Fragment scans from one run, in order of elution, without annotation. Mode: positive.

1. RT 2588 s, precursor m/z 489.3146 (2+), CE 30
mass,rel. int.
709.6984,9
221.1381,12
177.1123,32
149.1176,14
133.0863,74
124.0815,12
91.5917,36
89.0606,100
87.0449,11
73.0293,9

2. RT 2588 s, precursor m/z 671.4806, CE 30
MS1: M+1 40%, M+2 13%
mass,rel. int.
274.5898,22
269.2197,26
157.4510,18
135.9608,20
99.3792,19
95.2406,22
91.5912,100
71.5251,18
58.3402,18

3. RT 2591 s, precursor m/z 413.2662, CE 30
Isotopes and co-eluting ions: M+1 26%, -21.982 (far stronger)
mass,rel. int.
413.2648,24
311.0610,93
269.0138,100
251.0030,95
226.9676,36
210.9746,14
208.9575,14
192.9631,19
183.9132,14
112.8957,13

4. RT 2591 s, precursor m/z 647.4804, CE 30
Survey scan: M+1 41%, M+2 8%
mass,rel. int.
485.5919,100
372.3080,100
178.2269,93
145.8294,75
61.9839,75
57.9111,70
55.0133,66
51.0104,64
50.9992,72

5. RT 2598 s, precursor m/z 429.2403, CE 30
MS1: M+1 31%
mass,rel. int.
356.7610,90
327.0786,95
241.8330,100
159.1664,90
52.9769,77
50.9374,70

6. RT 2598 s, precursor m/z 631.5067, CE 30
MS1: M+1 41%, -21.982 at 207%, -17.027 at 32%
mass,rel. int.
631.5024,54
600.4006,19
587.8322,20
443.7136,23
265.1769,100
168.2006,25
87.0004,15

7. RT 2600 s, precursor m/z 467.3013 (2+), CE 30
mass,rel. int.
177.1124,35
149.1176,15
134.0894,9
133.0863,98
131.0700,8
124.0812,22
102.0682,12
91.5928,24
89.0606,100
87.0447,16

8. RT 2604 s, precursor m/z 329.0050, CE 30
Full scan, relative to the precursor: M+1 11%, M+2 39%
mass,rel. int.
237.1045,2
227.0165,7
184.9694,18
176.9900,6
174.9926,8
159.0422,17
112.8961,3
98.9848,100

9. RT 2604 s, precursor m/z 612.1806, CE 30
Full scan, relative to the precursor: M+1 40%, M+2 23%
mass,rel. int.
535.1311,48
405.4430,57
357.0676,81
356.0703,73
355.0698,75
299.0624,52
287.0078,54
239.0949,67
91.0580,100
73.0475,50

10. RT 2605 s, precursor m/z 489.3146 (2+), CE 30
mass,rel. int.
814.6986,9
327.2545,12
177.1123,25
149.1175,17
133.0862,82
107.0708,9
102.0679,10
91.5944,28
89.0605,100
87.0446,21

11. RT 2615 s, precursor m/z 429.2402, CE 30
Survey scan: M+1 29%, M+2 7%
mass,rel. int.
327.0783,62
239.0824,47
198.2004,41
152.3761,40
93.2029,41
91.5908,100
81.3772,40

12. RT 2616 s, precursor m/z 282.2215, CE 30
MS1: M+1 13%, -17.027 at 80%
mass,rel. int.
282.2219,100
239.0955,5
225.0440,11
112.8964,5
63.9000,3

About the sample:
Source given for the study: Reticulitermes speratus
MS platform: Q Exactive
Sample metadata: organism: Reticulitermes speratus; isolate: WMC_MT548; tissue: Worker midgut content
Accession: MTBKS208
